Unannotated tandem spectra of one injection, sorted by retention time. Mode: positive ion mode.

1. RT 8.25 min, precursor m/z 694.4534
peak_mz	97.1015	125.0934	150.0907	173.1052	185.0655	211.0904	227.1237	228.1303	239.2483	244.1566	246.1395	251.1334	257.2254	267.1643	283.1459	295.2184	307.1840	313.2805	331.2236	343.2303	361.2355	366.1279	369.3495	375.2186	380.2573	381.1146	398.2215	485.3707	486.3746	557.3929	655.4802	679.4993	691.4406	691.5003	692.4486	694.4592
RA	40	38	31	34	34	56	54	35	34	32	30	30	32	35	34	31	42	31	32	30	30	30	31	31	32	35	30	44	35	30	44	34	103	88	65	1000

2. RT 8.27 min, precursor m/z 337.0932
peak_mz	144.1372	169.1546	172.1699	177.0880	183.2093	208.1343	256.2581	268.1580	279.1621	296.0045	298.3069	298.7141	299.3075	305.2738	335.1757	335.2151
RA	77	73	81	99	70	73	55	77	70	70	1000	51	136	70	48	66

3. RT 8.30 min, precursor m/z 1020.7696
peak_mz	105.0705	107.0833	115.1074	117.0889	132.0952	155.1079	170.1488	173.1545	185.1302	189.1690	197.1541	201.1606	211.1278	231.1379	231.1984	265.1839	267.1202	275.2032	333.1545	379.1333	439.3367	444.3701	452.3669	533.3813	539.3676	565.4003	589.4410	591.4161	734.5840	799.3530	950.0402	1003.7437	1017.6434	1017.6873	1018.7097	1020.7759
RA	62	65	65	73	59	59	59	138	59	65	70	62	65	62	73	62	59	62	59	65	65	62	59	62	81	76	65	110	65	59	65	93	118	112	149	1000

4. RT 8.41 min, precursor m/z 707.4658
peak_mz	109.1009	125.0624	130.0742	135.0840	141.1125	161.1380	163.0795	173.1315	181.0952	193.1634	201.1667	203.1596	205.1167	223.1355	226.1571	227.1254	239.0917	240.1750	253.2109	255.2111	261.2139	298.2427	312.2856	365.1335	366.1415	367.1501	411.2263	427.2454	439.2251	469.2937	669.0045	693.5541	703.4747	705.4661	705.4990	707.4753
RA	47	49	56	56	85	49	60	47	49	49	47	47	53	53	51	47	47	47	47	47	56	51	49	1000	176	49	51	56	67	49	53	49	49	107	76	118

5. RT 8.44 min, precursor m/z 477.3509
peak_mz	95.0467	107.0464	109.0987	112.0801	113.0567	122.1008	123.0759	124.1214	135.1152	145.1103	163.1428	164.1474	176.1501	184.1335	189.1556	195.0940	213.1464	280.2296	285.2373	315.2683	365.1281	387.3147	425.3732	439.3680	442.4055	443.3942	457.3709	461.3660	475.3761	477.3534
RA	41	35	43	41	41	46	39	59	35	44	43	37	35	37	41	35	37	39	43	39	35	35	35	35	54	24	44	41	41	1000

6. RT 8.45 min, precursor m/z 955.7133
peak_mz	95.0854	149.1229	151.1521	153.1262	155.0858	173.1000	184.0742	195.1357	205.0454	211.1301	215.1374	233.1138	234.1205	235.1315	243.1852	269.7231	273.2281	278.2163	309.2699	349.2091	396.3701	398.1771	417.3011	463.3643	477.3454	489.3531	489.4551	490.3589	491.3643	532.8666	533.3715	628.3907	952.7686	953.5846	953.6310	953.6899
RA	87	106	91	87	79	83	87	106	87	294	83	396	113	83	102	91	113	94	106	91	87	83	87	87	136	1000	109	502	143	87	109	98	132	102	125	136

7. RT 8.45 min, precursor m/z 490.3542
peak_mz	95.0835	97.0594	107.0896	119.0879	123.0782	133.0408	141.0958	155.0883	163.1098	175.1068	176.1106	213.1522	215.1189	221.1434	230.1871	233.1137	234.1178	251.1214	252.1110	283.2429	297.2921	413.3629	453.3629	454.3486	482.9845	490.3561
RA	206	116	106	101	116	101	106	95	111	101	116	121	95	141	95	643	206	186	121	126	121	121	70	95	101	1000

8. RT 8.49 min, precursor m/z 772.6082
peak_mz	134.0840	151.1130	177.1095	180.1811	201.1214	211.1455	255.1792	285.1165	293.2111	309.1944	327.7591	333.1731	337.1076	338.1048	343.1589	348.2522	365.1362	365.2193	377.1930	377.2741	408.3257	429.2447	430.2709	453.2475	473.4329	513.2969	515.2650	533.3900	559.4319	564.4135	619.4463	755.5886	756.5997	757.5896	770.5208	772.6138
RA	92	88	127	99	95	117	102	88	145	113	88	92	99	124	92	88	346	92	102	88	88	92	120	106	88	92	99	99	95	88	88	194	170	95	99	1000

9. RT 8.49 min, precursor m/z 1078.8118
peak_mz	115.0803	117.0895	135.0803	167.1074	173.1493	174.1636	193.1191	194.1039	231.1960	233.1150	245.1299	251.1649	261.1495	267.1401	280.2329	289.2335	303.0860	309.2678	315.2013	321.1235	357.2802	403.2475	406.7323	520.2571	536.5998	551.4944	558.8866	591.4133	591.6622	615.4477	632.3265	655.8994	704.0175	736.3589	1076.6865	1078.8168
RA	80	60	53	51	89	53	58	53	53	65	56	56	87	53	58	70	53	51	53	56	51	58	53	58	53	58	51	85	68	58	51	53	51	51	75	1000

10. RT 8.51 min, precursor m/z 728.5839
peak_mz	125.0943	143.0850	167.1076	177.1082	183.0773	221.1389	227.1264	228.1279	249.1144	259.1546	265.1418	301.7268	337.1017	341.3387	366.1340	423.3576	435.2375	451.2346	453.2460	454.2484	484.3777	491.3796	521.3804	570.4669	691.4745	692.4746	694.5076	709.4910	711.5599	712.4927	713.5641	725.4809	725.5751	726.5247	726.5657	728.5842
RA	65	45	47	65	41	54	116	65	44	41	50	44	54	51	53	51	50	69	102	51	119	81	53	68	60	71	47	48	144	48	53	45	59	114	45	1000

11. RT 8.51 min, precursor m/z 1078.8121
peak_mz	109.0986	119.0813	121.1031	123.0787	125.1334	168.9761	175.1329	187.1074	274.1125	331.1436	333.1727	348.1581	358.2086	361.2138	364.1861	366.1465	405.3176	412.0941	451.2302	466.1669	541.4410	545.2319	547.4093	585.4057	589.4115	590.4091	638.3893	643.4679	645.5727	765.5535	950.5858	1043.7083	1075.6760	1076.7139	1076.7867	1078.8162
RA	82	66	73	98	76	70	66	66	70	66	89	92	73	76	76	79	73	66	73	73	70	70	73	73	146	66	66	85	66	66	85	66	85	70	117	1000

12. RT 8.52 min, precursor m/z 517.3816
peak_mz	97.0770	111.0426	131.0849	147.0758	163.1427	177.0890	180.9663	181.1590	227.1966	228.1252	233.1122	261.1431	295.2283	296.1377	313.1992	371.2581	377.1964	401.2611	479.3811	480.3615	514.2561	515.3640	517.3848
RA	69	75	75	66	82	118	62	75	131	62	59	79	66	72	62	72	62	69	56	69	62	452	1000

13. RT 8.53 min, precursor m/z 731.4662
peak_mz	127.0755	133.0823	135.1109	163.1136	177.1644	195.1380	201.1322	222.1410	227.1220	228.1250	240.0818	249.1100	255.1214	261.1039	267.1469	273.1355	309.2705	320.3286	337.1009	339.1283	407.3564	424.3640	453.3382	464.8323	516.8918	569.5247	570.4666	662.4774	673.5405	693.4785	711.5591	728.5848	729.4809	729.5443	729.5970	731.4680
RA	51	53	73	76	49	47	47	45	114	45	45	104	45	45	49	45	47	55	47	53	59	51	47	47	53	71	90	51	47	76	63	318	63	94	116	1000

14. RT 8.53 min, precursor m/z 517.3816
peak_mz	109.0684	110.0454	121.0986	143.0838	146.0984	151.0715	159.1123	177.0921	191.1427	209.0729	213.1140	219.0553	227.1957	229.1410	233.1185	261.1437	265.2483	274.1748	347.2103	407.1404	439.1237	475.3153	481.3855	497.4133	514.4247	515.3234	515.3733	517.3823
RA	79	65	65	54	57	116	57	59	57	76	54	59	65	57	105	82	62	71	51	65	54	88	79	62	54	94	133	1000

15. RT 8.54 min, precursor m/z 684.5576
peak_mz	95.0852	98.0627	109.0673	109.0985	117.0656	117.0871	119.0811	133.0881	135.0782	147.0829	167.1074	175.1390	177.1034	183.1067	221.1140	221.1361	226.8954	261.1115	262.2456	285.8648	331.2247	361.2323	365.1181	366.1422	389.2333	396.2544	401.2169	423.3674	425.3845	573.4838	651.5031	652.4778	667.5287	669.5447	681.5085	684.5598
RA	79	86	86	151	90	79	79	155	97	79	79	83	83	83	79	79	79	101	86	112	86	101	130	94	90	101	83	97	104	83	83	108	219	104	137	1000

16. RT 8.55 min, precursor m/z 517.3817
peak_mz	93.0664	99.0477	105.0705	113.1348	115.0503	122.1029	143.0748	151.0737	153.0941	175.0146	177.0883	178.0921	182.1263	188.1014	201.1201	213.1027	218.1649	223.1441	223.1636	226.1836	233.1144	234.1157	242.1846	244.1967	261.1428	341.3030	350.0118	365.1302	431.7564	442.3382	463.4581	479.3165	481.3867	508.3357	515.3677	517.3856
RA	24	43	29	31	24	37	32	34	26	27	54	28	27	28	27	28	34	29	31	31	75	24	26	28	87	32	28	27	27	29	26	26	45	37	156	1000

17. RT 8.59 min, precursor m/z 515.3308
peak_mz	107.0917	119.0815	120.0903	132.9904	133.0844	145.1009	147.1171	147.1340	163.1176	164.0788	177.0904	178.0897	180.1385	181.1201	192.0101	195.1386	199.1303	203.1428	219.1442	221.1561	222.1565	223.1705	239.1584	258.1990	261.1412	261.1850	273.9682	300.1685	377.2071	378.2017	477.3518	479.3951	481.4218	497.3957	513.4150	515.3340
RA	49	54	61	54	52	79	52	49	59	57	59	49	54	52	54	57	101	52	54	52	54	64	152	64	69	52	57	61	79	52	74	88	108	59	248	1000

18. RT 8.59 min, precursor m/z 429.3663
peak_mz	107.0856	119.0823	121.0683	131.0842	133.0615	135.0781	142.0753	143.0821	144.0920	157.1178	159.1127	161.0898	161.1297	173.1278	181.0951	189.1284	193.1137	217.1602	234.1283	247.1686	261.1914	270.1904	299.2309	313.2877	329.2439	339.3198	359.3390	382.3889	393.3442	395.3617	409.3389	410.3411	411.3592	412.3669	413.2903	427.3548
RA	333	580	435	348	348	826	333	377	406	319	681	319	319	304	362	348	304	464	304	464	304	304	406	304	304	333	333	319	348	377	551	304	1000	551	362	623

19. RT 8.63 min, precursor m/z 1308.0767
peak_mz	430.3708	451.3539	452.3562	453.3580	469.3639	470.3670	879.7197	880.7234	881.7234	882.7181
RA	34	1000	301	38	384	91	707	413	191	41

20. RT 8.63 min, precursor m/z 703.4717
peak_mz	105.0381	115.1145	119.0858	125.0558	125.1002	129.0739	141.1101	163.0750	165.0888	227.1268	243.2039	249.1149	261.1092	265.0517	275.1971	301.0509	309.2754	313.2631	317.2945	343.1534	355.2803	360.1761	360.2139	365.1346	366.1378	371.0941	389.2523	412.2886	437.2148	441.3443	447.2699	455.3666	649.4796	700.5206	701.4952	703.4736
RA	66	56	63	56	56	61	63	167	58	61	61	56	82	63	69	56	101	61	66	164	58	58	58	1000	122	87	58	58	66	58	63	58	111	116	394	392

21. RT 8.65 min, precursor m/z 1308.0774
peak_mz	118.9685	125.0133	193.1161	208.1256	225.1114	234.0974	243.1601	263.2546	282.1796	285.1564	309.2799	310.2716	391.1621	393.1911	400.8908	451.3533	452.3560	453.3504	469.3593	499.3389	557.3312	571.3345	603.4076	646.4772	667.9854	691.4914	717.4977	736.5368	737.5410	738.5402	795.5746	879.7214	880.7224	881.0640	881.7191	882.7297
RA	82	72	79	75	90	75	75	75	72	75	115	93	97	82	86	1000	312	118	337	79	79	82	82	72	93	79	82	97	97	82	82	796	491	86	247	100

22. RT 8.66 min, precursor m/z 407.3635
peak_mz	91.0579	109.1017	115.0548	121.0993	125.0936	133.1005	135.1177	145.1009	147.1174	149.1327	152.0997	161.1329	163.1481	175.1477	177.1650	189.1625	191.1764	195.1247	199.1443	203.1779	205.1929	216.1789	217.1897	229.1958	255.2080	257.2267	270.2309	271.2384	282.0766	284.2411	297.2566	351.3025	365.1349	366.1409	367.1332	407.3658
RA	138	186	91	126	166	107	99	95	154	150	91	103	95	142	146	162	241	162	107	352	91	115	154	119	91	130	126	162	130	130	130	115	265	194	115	1000

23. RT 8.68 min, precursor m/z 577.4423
peak_mz	117.0881	173.1512	227.1992	231.1901	236.1221	261.1121	267.1698	270.7137	289.2314	298.7359	299.2407	301.2132	311.2116	337.1052	338.1049	357.2827	365.1318	366.1402	407.3664	499.3756	503.3376	559.4795	560.4957	568.9340	569.4353	569.9340	571.4209	571.9074	572.4103	575.3867	577.4481
RA	86	144	249	101	71	154	65	68	134	76	73	60	71	270	88	63	388	71	68	63	63	73	63	700	380	151	103	91	65	68	1000

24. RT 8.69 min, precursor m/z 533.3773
peak_mz	109.0968	141.1267	147.0810	162.0883	173.1305	175.1333	193.1190	201.1667	205.0855	211.1196	223.1707	227.2054	228.1257	229.1418	235.0632	239.1686	243.1854	267.2313	284.2915	324.2917	341.3044	345.2307	347.7065	353.2298	355.3216	366.1321	488.2995	495.3931	496.4120	501.3481	516.4667	517.3721	531.3345	531.3763	533.3779
RA	41	57	41	43	51	47	43	45	47	49	39	55	41	49	47	45	43	45	43	55	31	51	65	59	39	57	43	41	31	73	39	37	37	49	1000

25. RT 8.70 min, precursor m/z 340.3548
peak_mz	105.0323	127.9018	160.1122	163.0751	217.0827	265.2422	280.1993	289.9132	295.2284	321.2193	338.1049	338.3418	340.3557
RA	47	13	12	154	13	12	14	19	13	12	116	12	1000

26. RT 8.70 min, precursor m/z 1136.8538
peak_mz	115.1100	153.1014	173.1503	175.1093	182.1129	200.1553	218.0915	219.1321	258.8603	261.1492	262.1172	288.0746	289.1081	293.0870	294.2147	347.2721	365.1277	379.0754	547.3510	547.4068	549.3855	573.4232	602.4705	611.4289	618.4396	635.4442	644.4597	646.4572	650.4770	653.4518	661.4399	685.4634	1132.4607	1133.7916	1134.7755	1136.8562
RA	83	49	79	45	42	57	40	45	40	47	40	45	45	40	69	81	53	43	42	42	47	59	42	43	45	43	47	43	47	42	42	42	42	61	59	1000

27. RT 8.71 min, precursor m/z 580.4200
peak_mz	117.0883	137.1352	145.1006	159.1376	173.1532	175.1285	231.1929	233.1705	241.2054	243.1694	267.1540	301.7106	337.1040	338.1022	369.2704	387.2634	487.3193	536.5748	558.4161	568.9255	569.4386	569.9384	570.4418	571.4109	571.9115	572.4070	577.4434	577.5182	577.9477	578.4442	580.4256
RA	88	62	67	71	313	101	104	106	85	94	64	69	81	90	83	74	67	94	64	281	415	143	129	276	191	99	415	76	585	371	1000

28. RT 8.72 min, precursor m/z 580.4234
peak_mz	115.1111	117.0888	173.1531	174.1554	175.1292	231.1927	233.1690	243.1719	265.2565	267.1540	269.7211	270.2225	289.2380	301.2147	307.1812	327.7612	330.2289	336.7653	365.1399	477.3874	549.4153	568.9374	569.4357	569.9360	570.4368	570.9295	571.4114	571.9094	572.4174	577.4470	577.9493	578.4537	580.4278
RA	133	129	214	94	100	179	129	122	92	192	107	153	103	138	68	87	74	66	87	87	100	507	354	164	116	70	297	131	109	801	662	522	1000

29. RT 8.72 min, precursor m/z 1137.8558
peak_mz	117.0726	117.0902	195.0986	199.0942	228.0960	259.1747	291.2224	309.2772	323.1546	349.2666	362.2796	385.1549	388.3493	397.2741	461.2196	497.3524	517.3917	534.3881	537.3105	538.4218	586.3944	587.4445	602.4237	614.4557	641.4445	654.4454	721.5937	738.4229	751.5332	771.4426	824.5197	1133.6812	1134.8076	1135.7566	1135.8617	1137.8693
RA	97	92	106	101	92	101	97	115	92	97	111	97	92	106	111	101	111	97	101	125	97	101	101	101	97	120	97	101	106	101	101	152	138	161	101	1000

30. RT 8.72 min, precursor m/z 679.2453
peak_mz	115.1147	117.0877	209.1158	241.0667	243.1094	261.1084	267.1543	272.1913	283.2592	284.2686	295.2191	298.7481	309.2755	313.1229	318.2768	321.2444	337.1019	338.1079	339.1125	363.2547	365.1341	366.1371	367.1405	388.2827	399.2447	675.4822	676.4843	676.6061	677.4691	677.4888	677.6103
RA	32	32	32	31	31	53	66	32	175	35	32	35	32	35	31	36	465	129	50	35	1000	270	49	31	33	57	42	78	84	77	51

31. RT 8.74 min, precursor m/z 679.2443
peak_mz	231.1951	267.1581	283.2635	284.2633	285.2632	337.1037	338.1065	345.2351	363.2095	365.1353	366.1387	367.1403	424.3500	645.5237	676.4767	676.6099	677.4915	677.6109
RA	36	54	148	57	33	724	149	31	31	1000	219	68	31	32	58	84	62	78

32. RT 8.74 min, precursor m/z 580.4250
peak_mz	108.0901	125.1472	173.1514	227.1453	231.1979	233.1781	275.1516	277.2089	293.2054	295.2260	311.1807	320.3055	337.0952	338.1181	353.2492	365.1269	371.2495	536.5789	537.5811	564.4387	568.9338	569.4398	570.4393	571.9081	576.9302	577.4460	577.9464	578.0859	578.3795	578.4500	580.4272
RA	78	84	328	129	147	210	75	108	105	111	84	99	117	78	81	132	87	90	108	78	132	255	99	126	111	703	703	75	78	718	1000

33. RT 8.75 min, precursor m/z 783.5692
peak_mz	95.0896	101.0611	107.0509	115.1104	117.0909	121.1015	133.1077	165.1285	173.1571	175.1327	221.1431	231.1926	269.7109	277.2067	285.2629	286.1926	297.1697	337.2437	345.2312	365.1391	366.1375	411.3558	469.3638	504.3423	761.5848	766.7729	769.5975	772.0854	775.2062	779.5876	780.5159	780.5891	781.0952	781.5184	781.5969	783.5707
RA	78	78	72	106	141	78	75	75	135	149	118	164	69	69	72	69	72	75	83	181	121	103	95	83	80	78	83	112	75	78	98	646	624	103	1000	491

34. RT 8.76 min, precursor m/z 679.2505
peak_mz	113.0568	135.0758	153.0894	203.1765	222.1358	233.1713	269.7233	275.1905	283.2630	284.2671	293.1725	298.7372	301.7101	310.1706	321.2412	335.1904	337.1047	338.1076	339.1062	359.7650	365.1341	366.1406	366.1812	367.1404	391.2532	395.3554	418.2279	650.4577	663.4674	675.4568	676.4935	676.6074	677.4558	677.5295	677.6120
RA	38	35	53	31	35	44	33	32	109	39	41	32	37	43	32	33	448	116	44	33	1000	422	42	47	43	38	37	36	43	36	48	100	95	39	83

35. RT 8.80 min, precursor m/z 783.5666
peak_mz	111.0470	115.0771	115.1148	117.0925	143.0866	173.1538	205.0816	231.1992	233.1768	236.2259	237.1618	243.1712	298.7372	309.2784	312.2223	328.3210	337.1050	338.1062	365.1345	371.2447	471.3047	472.3953	547.3966	570.5172	606.5365	659.4738	750.5699	768.6004	773.0769	779.5084	780.4793	780.5948	781.0951	781.5917	781.8639	783.5726
RA	44	70	106	84	48	217	58	73	79	51	48	46	44	44	44	50	185	103	238	67	133	62	75	63	51	55	80	108	56	63	65	1000	747	655	50	625

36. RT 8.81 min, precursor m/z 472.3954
peak_mz	97.0622	97.1007	106.0818	111.1223	115.0781	119.0012	119.0879	123.1196	125.0595	126.0661	132.0975	137.1306	143.0684	144.0702	151.1423	170.1127	171.1037	175.0138	189.1091	190.1208	206.1400	234.0946	261.1116	286.1479	295.2967	296.2969	365.1266	403.2261	425.4510	437.3577	438.3582	455.3680	455.4680	456.3744	457.3746	469.3548
RA	197	77	88	77	102	81	99	81	584	99	88	120	1000	81	77	176	88	303	130	85	77	95	102	120	218	120	102	81	77	482	271	739	77	260	88	130

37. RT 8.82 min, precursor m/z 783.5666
peak_mz	115.1111	117.0891	133.0889	145.1031	173.1540	184.2118	231.2001	233.1746	243.2073	260.2371	261.1066	278.2437	337.1028	338.1091	365.1335	366.1366	370.3282	429.3104	440.3170	471.3154	472.3149	570.5223	588.5233	602.4368	607.5402	751.5859	768.5950	769.5990	772.0864	777.5638	780.4721	780.5900	781.0957	781.5915	783.5740
RA	91	117	44	63	174	46	52	80	55	81	62	86	112	73	193	47	86	49	44	70	68	68	114	54	49	80	185	88	63	47	46	561	1000	250	605

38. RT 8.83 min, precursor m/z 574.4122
peak_mz	105.0707	121.0990	125.0936	137.1122	145.0985	175.1333	177.1317	178.9451	195.1338	221.1502	227.1688	227.1957	228.2016	245.1522	254.1990	261.1103	265.2474	269.2534	272.1909	277.2108	280.1866	293.2101	295.2179	305.0589	317.1741	318.1766	319.1833	337.1056	338.1086	365.1367	450.8342	527.9951	537.4149	541.7429	572.3726	574.4152
RA	104	104	109	99	124	114	178	129	277	104	139	356	173	119	124	401	203	109	119	228	99	104	139	139	658	287	129	604	168	188	114	129	144	104	114	1000

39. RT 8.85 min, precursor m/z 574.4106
peak_mz	127.0759	141.0888	141.1077	155.1007	163.0769	173.1236	179.1020	180.0851	183.1126	227.1966	261.1096	263.1937	279.1953	285.7279	291.1539	295.2272	296.3058	297.1936	304.1531	316.2365	317.1713	318.1758	318.2194	328.2525	337.1048	338.1217	365.1343	365.3448	397.3724	429.3313	459.3675	539.4407	571.3946	571.4875	572.3980	574.4158
RA	69	79	69	76	86	72	69	79	72	183	238	72	72	76	83	121	79	83	79	83	552	234	72	97	324	169	183	83	83	97	72	79	93	107	131	1000

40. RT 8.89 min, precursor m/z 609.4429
peak_mz	115.1116	117.0913	161.0942	173.1531	195.1013	215.1438	223.1346	231.1923	233.1803	243.1727	267.1573	272.1931	277.1763	277.2187	279.1987	295.2282	387.2724	405.3597	423.3610	424.3624	577.4818	597.9524	598.4578	598.9575	600.4299	600.9355	601.4312	606.3995	606.4675	606.9683	607.4659	609.4476
RA	101	164	77	165	76	74	74	88	76	90	219	81	70	101	68	104	67	77	624	113	81	182	185	144	65	104	79	63	861	732	399	1000

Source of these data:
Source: Homo sapiens
Mass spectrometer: maXis
Study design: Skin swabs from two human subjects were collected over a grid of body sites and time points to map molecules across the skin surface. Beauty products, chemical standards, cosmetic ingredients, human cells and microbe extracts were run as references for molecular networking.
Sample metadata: material: skin swab
Dataset: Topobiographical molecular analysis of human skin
